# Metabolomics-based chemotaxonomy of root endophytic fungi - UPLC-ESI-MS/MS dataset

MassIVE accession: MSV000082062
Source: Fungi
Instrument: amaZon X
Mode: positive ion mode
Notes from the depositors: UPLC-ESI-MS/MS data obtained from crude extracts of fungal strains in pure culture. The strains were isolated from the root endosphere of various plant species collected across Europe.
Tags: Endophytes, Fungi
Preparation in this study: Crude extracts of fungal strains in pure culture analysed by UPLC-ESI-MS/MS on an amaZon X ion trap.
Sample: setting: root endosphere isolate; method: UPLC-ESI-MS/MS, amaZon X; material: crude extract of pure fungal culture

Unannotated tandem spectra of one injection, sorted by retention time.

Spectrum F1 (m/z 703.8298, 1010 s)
strong (>30%): 569.335 419.151 263.108 566.764 577.295 570.328
medium (5-30%): 593.181 351.125 350.111 420.045 555.272 495.292 685.350 492.147 659.355 430.843 695.992 438.272 285.038 589.117 657.242 567.713 533.742 685.835 431.673 460.236 529.335 658.272 561.272 686.290 446.272 661.522 667.584 457.866 579.275 487.165

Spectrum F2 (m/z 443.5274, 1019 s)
strong (>30%): 261.081
medium (5-30%): 262.130 308.803 354.934 399.171 306.794 427.282 372.241 311.222 340.079 425.176 398.156 287.162
weak (<5%): 238.772 359.225 426.134 157.928 374.142 257.089 330.116 441.288 386.678 337.174 428.428 319.272 297.145 406.247 259.066 382.964 423.309 385.306 407.367 329.055 410.716 353.100

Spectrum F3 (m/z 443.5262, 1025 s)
strong (>30%): 261.069
medium (5-30%): 397.306 441.319 424.201 306.802 308.776 426.189 427.256 271.115 425.441 413.238 408.173 396.300 262.083 272.058 351.168
weak (<5%): 357.195 293.210 342.198 367.334 315.226 176.089 185.122 317.179 420.335 425.149 344.088 331.147 405.272

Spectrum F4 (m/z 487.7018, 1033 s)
strong (>30%): 305.125
medium (5-30%): 306.134 441.359 360.143 471.094 445.327 385.139 427.165 315.096 468.284 317.131 415.279 312.117 418.052 452.196 471.318 402.866 441.141 332.983 472.179
weak (<5%): 389.025 310.366 446.339 147.097 338.741 377.294 374.116 333.270 321.297 342.022 293.053 442.218 175.933 429.220 470.447 307.045

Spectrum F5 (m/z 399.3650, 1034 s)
strong (>30%): 217.042 327.291 382.202 328.312
medium (5-30%): 381.234 284.129 337.350 379.950 250.222 282.234 329.787 297.058 380.231 147.064 372.053 269.243 266.178 283.233 311.223 358.146 370.159 325.213 367.083 353.155 331.272 396.959 252.964 251.959 299.068 256.283 373.807 272.084 325.022 259.178 190.067 351.995

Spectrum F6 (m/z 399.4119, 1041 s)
strong (>30%): 217.142 327.271
medium (5-30%): 198.941 301.133 381.330 299.100 382.369 314.367 381.155 331.108 132.959 270.985 287.020 383.243 146.989 218.022 215.274 351.241 211.024 362.086 293.303 339.084 397.275 355.089 312.148 339.680 313.051 324.678 352.156 240.188 307.209 307.959 121.004 380.250 199.222 213.115

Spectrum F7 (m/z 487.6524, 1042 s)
strong (>30%): 305.089
medium (5-30%): 471.299 306.098 485.396 429.368 441.228 420.701 376.228 451.116 468.095 344.147 443.230 249.053 414.241 406.397 421.147 288.088 459.229 247.928 470.289 373.169 445.298
weak (<5%): 442.251 469.302 455.291 368.178 400.053 359.227 377.084 410.241 385.209 440.245 319.132 472.107 453.241 446.178

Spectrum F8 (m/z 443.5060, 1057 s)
strong (>30%): 261.063 306.798 308.805
medium (5-30%): 226.868 262.113 425.337 399.292 272.177 235.125 374.804 147.107 325.116 374.197 399.739 424.291 397.132 423.173 316.060 180.928 230.067 303.255 212.897 353.269 370.195 441.229 279.835 427.172 398.419 299.170 260.306 396.189 336.053 285.959
weak (<5%): 218.109 315.209 384.363

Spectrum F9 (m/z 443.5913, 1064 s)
strong (>30%): 261.081 306.800 308.805 226.876
medium (5-30%): 301.254 424.348 426.401 315.185 158.963 397.411 427.099 345.099 309.278 337.232 330.197 271.087 295.000 398.152 273.960 425.203 357.189 412.801 374.733 328.152 398.804 343.045 231.147 385.081 387.263 381.000 371.136 400.262 420.803 345.375 356.365 422.223

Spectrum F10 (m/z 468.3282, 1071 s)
strong (>30%): 337.166 335.132 339.117 326.166 432.747 299.195 384.203 412.255 433.297 432.230 327.187 300.255 419.263 425.236 338.180 431.778 315.186 413.318 404.235
medium (5-30%): 411.241 452.769 411.697 433.774 405.245 328.211 447.250 419.725 397.277 431.232 399.208 420.204 325.756 325.168 434.298 326.701 329.264

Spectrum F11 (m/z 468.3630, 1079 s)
strong (>30%): 339.122 299.176 337.120 335.090 326.163 433.234 327.188 440.299 419.280 432.249 327.725 425.730 412.299 439.337 431.735 411.269
medium (5-30%): 329.229 315.178 434.267 378.221 341.104 420.221 412.680 398.287 370.226 413.728 431.247 350.693 340.185 300.257 391.324 369.207 328.196 259.120 418.760 393.266

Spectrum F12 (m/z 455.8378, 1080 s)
strong (>30%): 306.827 327.130 327.656 388.738 386.798 326.221
medium (5-30%): 337.169 339.220 399.208 317.144 415.252 333.108 243.157 285.287 441.236 313.232 308.884 427.806 447.298 431.262 365.205 338.147 328.254 311.125 386.123 371.666 420.760 287.158 341.231 335.991 413.232 186.935 419.186 315.189 384.213 406.731

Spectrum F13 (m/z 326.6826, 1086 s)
strong (>30%): 186.202
medium (5-30%): 232.906 187.134 309.154 303.732 184.192 302.803 210.829 301.759 303.932
weak (<5%): 307.315 309.935 303.128 239.179 308.200 175.071 322.210 269.040 292.178 243.772 286.210 242.995 265.178 308.980

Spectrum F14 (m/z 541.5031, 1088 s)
strong (>30%): 523.292 499.923 472.034 524.366 327.153 518.912 516.836 521.358 509.230 337.119 481.656 501.029 519.869 521.602 319.053 503.772 535.081 474.760
medium (5-30%): 524.012 391.825 522.465 372.212 422.847 531.860 496.584 388.213 456.705 421.304 454.460 499.018 512.407 413.162 245.116 393.162 472.825 517.539

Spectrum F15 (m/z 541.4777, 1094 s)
strong (>30%): 521.628 496.766 523.087 533.213 517.680 535.623 539.425 522.095 522.530 513.330 527.611 414.018 499.990 327.217 498.970 313.221 495.566 430.115 501.990 523.548 495.023 509.108 518.921 497.218 468.023 520.198 381.178 503.961 504.806 505.885 499.213 390.897 529.678 478.461 524.175 413.084

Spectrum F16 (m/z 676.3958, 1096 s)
strong (>30%): 336.155 563.320 549.249 564.200
medium (5-30%): 350.121 577.471 335.104 449.173 576.322 658.717 656.505 368.130 463.250 337.048 550.276 578.407 576.579 394.291 657.355 660.497 351.123 656.835 579.458 659.537 354.179 449.367 604.720 391.273 480.976 543.995 448.199 337.201 219.081 577.749 631.428 447.356

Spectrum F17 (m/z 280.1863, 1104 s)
strong (>30%): 180.052
medium (5-30%): 153.080 182.034 248.064 249.085 149.960 230.023
weak (<5%): 179.123 251.992 148.000 168.004 163.995 153.961

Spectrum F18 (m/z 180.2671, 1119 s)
strong (>30%): 159.946 160.894
medium (5-30%): 165.053 152.997 159.019 177.899
weak (<5%): 119.880 148.834 157.959

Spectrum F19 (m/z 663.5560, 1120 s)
strong (>30%): 607.307 551.226 549.271 495.243 336.128 552.301
medium (5-30%): 496.288 608.331 449.245 550.245 647.413 354.198 617.607 616.513 643.901 563.802 615.670 607.920 636.773 467.247 334.126 218.042 651.619 450.268 655.393 523.678
weak (<5%): 635.995 652.648 582.372 644.229 642.704 477.273 505.186 637.309 564.964 602.121

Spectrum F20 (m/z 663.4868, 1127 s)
strong (>30%): 551.296 607.349 552.298 549.299 336.160 608.323
medium (5-30%): 496.270 495.257 633.166 616.633 449.316 615.732 632.255 617.090 550.284 643.717 607.756 563.088
weak (<5%): 354.202 569.845 615.211 647.385 641.302 543.344 593.965 587.242 651.836 647.637 334.025 603.602 649.419 604.860 645.830 237.090 563.691 337.113

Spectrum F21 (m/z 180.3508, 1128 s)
strong (>30%): 160.950 161.843 159.924 155.871 147.988
medium (5-30%): 123.022 171.022 164.062 152.115 153.106 158.866

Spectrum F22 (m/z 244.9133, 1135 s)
strong (>30%): 173.008
medium (5-30%): 119.996 215.129 183.940 216.967 225.028 217.128 145.147 201.083 234.880 160.928 202.023
weak (<5%): 233.774 170.853 151.928 147.069 221.901 135.053

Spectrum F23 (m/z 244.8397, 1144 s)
strong (>30%): 120.099 172.972 215.074 219.847 217.055 235.084 170.803
medium (5-30%): 220.966 201.923 224.810 225.117 226.253 131.079 197.084 242.206 220.780 202.798 203.896 230.273 221.961 223.258 200.991 186.022 225.240

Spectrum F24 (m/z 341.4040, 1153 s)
strong (>30%): 285.218 111.072 324.084 317.846 318.664 136.147
medium (5-30%): 321.350 322.300 109.053 265.191 192.835 123.145 248.078 257.241 151.128 190.083 298.928 177.203 136.995 187.065 134.968 321.997 312.865 318.254 284.334 282.959 156.116 163.084 231.146 125.064 305.024 323.393 262.209

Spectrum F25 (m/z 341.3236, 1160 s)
strong (>30%): 267.251 123.153 109.117 324.171 247.183 316.334 265.301 283.151 111.098 203.233 103.051 321.869 285.204 329.044 295.173 335.072
medium (5-30%): 268.209 323.085 297.235 229.027 188.147 271.209 325.990 307.053 321.278 320.994 261.774 291.206 318.869 270.022 245.271 269.219 309.053

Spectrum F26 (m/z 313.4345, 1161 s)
strong (>30%): 257.241 109.101
medium (5-30%): 311.028 123.139 151.991 137.107 238.147 285.963 295.139 288.241 239.116 148.959 110.102 189.991 187.178 289.932 294.115 220.167 288.898 127.991 107.139 219.150 145.084 308.834 215.178 158.991 111.000 124.084 125.009 282.178
